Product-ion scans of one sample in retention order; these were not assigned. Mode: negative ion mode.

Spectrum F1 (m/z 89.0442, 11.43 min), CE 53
strong (>30%): 87.0094 71.0140

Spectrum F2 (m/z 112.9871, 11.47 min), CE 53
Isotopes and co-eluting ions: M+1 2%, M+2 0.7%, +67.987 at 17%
strong (>30%): 84.9912
medium (5-30%): 80.5393 77.7246 77.0148 76.6014

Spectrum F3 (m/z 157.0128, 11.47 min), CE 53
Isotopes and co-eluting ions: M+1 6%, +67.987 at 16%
strong (>30%): 89.0251
weak (<5%): 91.9738 90.1165 80.8866 71.0137

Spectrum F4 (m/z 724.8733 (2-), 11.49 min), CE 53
strong (>30%): 588.8983 452.9231 112.9871
medium (5-30%): 656.8868 520.9100 384.9357 316.9475 180.9740
weak (<5%): 928.8328 860.8453 792.8618 724.8745 248.9605

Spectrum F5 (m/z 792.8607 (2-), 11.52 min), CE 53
strong (>30%): 656.8864 520.9106 112.9872
medium (5-30%): 792.8608 724.8740 588.8984 452.9225 384.9356 316.9467 248.9605 180.9740
weak (<5%): 1268.7714 1200.7897 1132.8020 1064.8132 996.8267 928.8334 860.8502

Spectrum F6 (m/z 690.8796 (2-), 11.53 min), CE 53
strong (>30%): 112.9871
medium (5-30%): 928.8339 860.8530 792.8572 724.8727 656.8856 588.9001 520.9094 452.9247 384.9358 316.9474 248.9607 180.9742
weak (<5%): 1246.9384 1064.4419 1063.2599 850.4635 753.8394 665.6336 598.6077 526.6008 372.7613 337.1153 218.9345 157.0414 117.1690 104.3257 99.2335

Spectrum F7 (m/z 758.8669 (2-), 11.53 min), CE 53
strong (>30%): 112.9871
medium (5-30%): 1132.7889 1064.8130 996.8262 928.8366 860.8486 792.8601 724.8809 656.8894 588.8967 520.9112 452.9251 384.9377 316.9484 248.9605 180.9735
weak (<5%): 958.4138 598.0645 489.4432 465.3551 362.2284 314.3936 193.0563 153.7034 150.5265 147.6662 112.2261 104.4591

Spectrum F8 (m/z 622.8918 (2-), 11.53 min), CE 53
strong (>30%): 91.9747
medium (5-30%): 1100.9521 920.0594 617.7808 449.2905 231.9220 229.7200 174.7105 167.6430 165.0368 150.8183 112.9878

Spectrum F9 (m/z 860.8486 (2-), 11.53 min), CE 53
strong (>30%): 792.8627 724.8745 656.8864 588.8983
medium (5-30%): 1336.7432 1268.7772 1200.7841 1132.7968 1064.8146 996.8269 928.8385 860.8490 520.9093 452.9225 384.9347 316.9477 248.9605 180.9740
weak (<5%): 1472.7545 1404.7434 795.1237 793.0103 725.0084 674.1592 588.9956 543.5726 468.2257 248.9844

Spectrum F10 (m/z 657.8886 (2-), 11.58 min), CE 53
strong (>30%): 521.9147 112.9871
medium (5-30%): 589.9016 520.9103 453.9259 452.9201 385.9381 384.9349 113.9903 91.9773 91.9714
weak (<5%): 1156.8000 1131.3313 697.9838 427.1036 418.2506 248.9603 187.1880 180.9751 152.5301 149.0827 139.9767 121.4453 107.4790 106.5528 105.1565

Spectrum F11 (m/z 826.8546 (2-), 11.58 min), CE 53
strong (>30%): 1268.7727 1200.7891 1132.7936 1064.8143 996.8333 928.8348 860.8525 792.8631 724.8742 656.8854 588.8981 520.9103 452.9246 384.9358 316.9483 248.9608 180.9739
medium (5-30%): 1404.7451 1336.7667 1283.2482 837.5310 564.4318 495.4871 388.8912 354.7425 211.5152 184.3772 134.7318

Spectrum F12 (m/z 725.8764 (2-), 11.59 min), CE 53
strong (>30%): 589.9014 112.9871
medium (5-30%): 657.8935 588.8970 521.9136 520.9156 453.9260 452.9240 316.9483 248.9615 180.9743 113.9903
weak (<5%): 1348.4869 725.8795 656.8846 385.9410 364.6223 333.4365 147.4254 101.5071

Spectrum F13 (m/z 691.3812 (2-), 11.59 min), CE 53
strong (>30%): 112.9871
medium (5-30%): 928.8444 792.8575 724.8742 656.8863 588.8999 520.9103 452.9254 384.9329 316.9490 248.9612 180.9745
weak (<5%): 336.4469 98.8231 97.1542

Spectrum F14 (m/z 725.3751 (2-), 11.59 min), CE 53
strong (>30%): 588.8984 112.9871
medium (5-30%): 656.8862 520.9104 452.9233 384.9349 316.9478 248.9602 180.9740
weak (<5%): 996.8209 928.8403 860.8499 792.8574 589.9041 453.9266

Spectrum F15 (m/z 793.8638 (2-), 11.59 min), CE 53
strong (>30%): 657.8913 112.9872
medium (5-30%): 860.8432 793.8605 725.8714 724.8790 656.8878 589.8977 588.8994 521.9131 520.9123 452.9211 385.9400 316.9492 248.9594 180.9738 113.9897
weak (<5%): 997.8353 864.6308 384.9336 357.2683 260.0469 144.1812 133.2038 132.9391 125.8306 114.5117 110.9760

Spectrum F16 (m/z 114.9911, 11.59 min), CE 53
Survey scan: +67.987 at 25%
strong (>30%): 91.9775 91.9716 62.1608 54.2745 51.5036

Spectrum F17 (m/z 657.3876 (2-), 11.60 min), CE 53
strong (>30%): 520.9105 112.9869
medium (5-30%): 588.8988 452.9227 384.9359 316.9480
weak (<5%): 521.9142 248.9605 180.9734 113.9902 91.9720

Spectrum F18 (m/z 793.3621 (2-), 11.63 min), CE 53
strong (>30%): 656.8866 588.8990 520.9104 112.9871
medium (5-30%): 1064.8073 996.8223 724.8725 452.9227 384.9348 316.9482 248.9604 180.9742
weak (<5%): 1507.9133 1200.7872 1132.7996 997.8434 928.8427 860.8470 657.8956 521.9147 469.2944

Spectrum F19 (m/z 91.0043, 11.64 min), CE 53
strong (>30%): 72.4163 69.3411 60.3030 59.4074 57.0163 55.1232

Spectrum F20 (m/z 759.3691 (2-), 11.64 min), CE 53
strong (>30%): 112.9871
medium (5-30%): 1132.7958 1064.8083 996.8228 928.8304 860.8501 792.8644 724.8663 656.8867 588.8970 520.9116 452.9239 384.9358 316.9467 248.9607 180.9741
weak (<5%): 1447.1803 1414.5499 1165.4318 1105.6815 861.8345 466.9951 324.1119 242.3108 236.5342 172.7037 161.0658 113.9906

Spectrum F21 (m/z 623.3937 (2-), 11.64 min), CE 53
strong (>30%): 857.0930 698.1090 196.1229 185.2929 94.9564 91.9732 89.2968

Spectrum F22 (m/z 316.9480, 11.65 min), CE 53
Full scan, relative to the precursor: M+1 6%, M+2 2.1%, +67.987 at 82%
strong (>30%): 244.2923 134.0831 112.9869 85.7207 80.7867 66.5922

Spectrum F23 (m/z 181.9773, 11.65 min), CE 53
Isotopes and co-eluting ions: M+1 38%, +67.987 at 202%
strong (>30%): 101.7317 91.9736 75.0038 53.3236
medium (5-30%): 66.9107

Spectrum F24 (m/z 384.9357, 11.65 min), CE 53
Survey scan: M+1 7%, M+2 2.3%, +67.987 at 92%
strong (>30%): 277.2355 251.2585 112.9872 100.0410 91.9784 91.9733

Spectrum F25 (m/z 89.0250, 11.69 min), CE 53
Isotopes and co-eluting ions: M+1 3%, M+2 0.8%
strong (>30%): 89.0251
weak (<5%): 87.0095 71.0139

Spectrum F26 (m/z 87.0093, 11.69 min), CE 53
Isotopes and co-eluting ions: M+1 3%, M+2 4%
strong (>30%): 87.0093
medium (5-30%): 76.2042 74.3118 69.3177 56.5672

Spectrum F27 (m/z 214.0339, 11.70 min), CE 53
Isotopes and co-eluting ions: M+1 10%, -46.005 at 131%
strong (>30%): 168.0282 146.0472 128.0365 102.0572
medium (5-30%): 201.2394 144.8338 100.0415 91.9731

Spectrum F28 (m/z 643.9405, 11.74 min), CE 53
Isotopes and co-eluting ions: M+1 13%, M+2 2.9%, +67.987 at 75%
strong (>30%): 236.0162 168.0289 100.0414
medium (5-30%): 507.9649 439.9793 91.9728
weak (<5%): 606.5457 524.9047 401.6717 151.9206 102.9220 94.8992 91.9778

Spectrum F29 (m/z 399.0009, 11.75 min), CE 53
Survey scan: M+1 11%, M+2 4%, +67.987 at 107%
strong (>30%): 127.0527 112.9872 91.9766
medium (5-30%): 331.0133 263.0265 180.9742 174.2203 158.1644 144.1658 68.9708

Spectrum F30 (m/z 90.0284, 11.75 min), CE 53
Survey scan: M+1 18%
strong (>30%): 90.0284
weak (<5%): 64.0877 50.7054

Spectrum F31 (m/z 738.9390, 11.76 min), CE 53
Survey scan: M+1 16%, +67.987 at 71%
strong (>30%): 112.9872
medium (5-30%): 602.9680 466.9904 316.9492 195.0390 171.9571 141.9831 127.0526 91.9762 75.9875

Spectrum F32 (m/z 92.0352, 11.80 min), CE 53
strong (>30%): 92.0352
medium (5-30%): 87.6971 77.4437 74.3200 70.0816 58.4108

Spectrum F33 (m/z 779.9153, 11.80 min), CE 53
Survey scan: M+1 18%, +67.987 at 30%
strong (>30%): 673.0037 411.6595 354.8000 236.0159 168.0286 100.0415 91.9753
medium (5-30%): 263.9800 224.8260 79.0374 66.0152

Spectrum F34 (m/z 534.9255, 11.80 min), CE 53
strong (>30%): 112.9871
medium (5-30%): 453.7396 399.0028 394.6637 383.0213 300.2038 178.1440 127.0524 118.0638 91.9770 91.9721 88.9195 73.0036 62.0306

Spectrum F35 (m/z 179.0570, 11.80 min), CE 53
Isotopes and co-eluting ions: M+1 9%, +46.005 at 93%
strong (>30%): 152.2642 131.6030 96.8444 91.9754 60.6249 53.3084 52.4911

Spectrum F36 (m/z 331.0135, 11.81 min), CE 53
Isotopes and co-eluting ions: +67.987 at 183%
strong (>30%): 309.3962 291.9419 178.6821 141.8287 128.6468 127.0527 101.6659 101.2522 52.1800

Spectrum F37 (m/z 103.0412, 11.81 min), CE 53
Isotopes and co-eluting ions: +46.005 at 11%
strong (>30%): 103.0412 59.0137 57.0344
medium (5-30%): 60.9612

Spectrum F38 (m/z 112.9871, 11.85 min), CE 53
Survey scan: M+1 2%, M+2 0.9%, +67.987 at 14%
strong (>30%): 112.9868 91.9746 84.9913 70.0126

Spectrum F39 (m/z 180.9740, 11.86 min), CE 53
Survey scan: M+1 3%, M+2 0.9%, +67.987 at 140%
strong (>30%): 112.9871
medium (5-30%): 120.0092 91.9755 79.5721 65.8041 60.8422 57.4234

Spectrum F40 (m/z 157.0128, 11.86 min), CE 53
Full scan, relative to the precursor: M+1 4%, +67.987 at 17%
strong (>30%): 89.0251
weak (<5%): 127.6278 121.3185 110.9093 91.4955 54.8868 53.7501 52.0890

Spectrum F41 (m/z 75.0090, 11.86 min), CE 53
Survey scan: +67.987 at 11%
strong (>30%): 75.0090
medium (5-30%): 72.9931 68.1272 60.2719 50.5219

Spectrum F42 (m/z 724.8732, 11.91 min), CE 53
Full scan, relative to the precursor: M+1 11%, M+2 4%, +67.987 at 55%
strong (>30%): 112.9872
medium (5-30%): 588.8978 520.9091 452.9223
weak (<5%): 580.4079 557.0238 541.3284 507.5470 384.9375 274.8791

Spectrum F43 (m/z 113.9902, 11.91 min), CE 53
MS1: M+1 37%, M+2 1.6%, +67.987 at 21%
strong (>30%): 105.1863 91.9732 90.8988 84.7577 81.8169 80.0072 72.3926 56.7247 56.2820 56.2787 53.4821

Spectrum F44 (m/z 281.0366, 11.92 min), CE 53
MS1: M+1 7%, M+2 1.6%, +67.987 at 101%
strong (>30%): 213.0500 145.0630
medium (5-30%): 274.0891 128.0367 127.0527 125.0363 109.0419 101.0735 91.9729 84.0464
weak (<5%): 207.2076 93.0681 70.0149 55.0242

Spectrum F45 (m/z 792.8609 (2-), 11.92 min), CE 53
strong (>30%): 656.8901 588.8981 520.9107 112.9870
medium (5-30%): 792.8588 724.8745 603.1630 593.1826 536.6662 504.0200 342.8413 295.8378 180.9743 165.4499 163.1648
weak (<5%): 147.4200

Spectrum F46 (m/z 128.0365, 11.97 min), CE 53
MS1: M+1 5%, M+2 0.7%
strong (>30%): 128.0367
weak (<5%): 107.1418 91.9769 91.9724 62.0227 59.9320

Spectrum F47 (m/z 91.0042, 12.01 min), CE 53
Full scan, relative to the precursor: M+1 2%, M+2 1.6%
strong (>30%): 77.8918 74.0780 62.0879 54.0303 50.0584

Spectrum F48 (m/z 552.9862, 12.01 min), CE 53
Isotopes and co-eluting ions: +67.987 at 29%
strong (>30%): 315.1708 306.9917 247.1142 91.9738 90.9873 86.0949

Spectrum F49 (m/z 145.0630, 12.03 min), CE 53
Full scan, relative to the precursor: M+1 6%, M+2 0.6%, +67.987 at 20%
strong (>30%): 130.0414 129.0574 127.0529 109.0423 91.9774 84.0457
medium (5-30%): 108.0603 103.0114 63.9963

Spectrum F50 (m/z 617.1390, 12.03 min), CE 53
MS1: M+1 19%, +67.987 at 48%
strong (>30%): 145.0629 127.0527
medium (5-30%): 617.1457 586.0168 449.0856 385.8400 381.0992 212.2491 109.1307 91.9722

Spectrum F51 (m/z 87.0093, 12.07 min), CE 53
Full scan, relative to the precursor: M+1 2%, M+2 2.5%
strong (>30%): 87.0092
medium (5-30%): 74.7436 53.8909

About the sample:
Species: Rattus norvegicus
Instrument: Thermo Q Exactive Orbitrap
Time: 3 weeks treatment
Health: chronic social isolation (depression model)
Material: serum
Treatment: fluoxetine
Dose: 15 mg/kg/day
Sample: group: Chronic social isolation
Dataset: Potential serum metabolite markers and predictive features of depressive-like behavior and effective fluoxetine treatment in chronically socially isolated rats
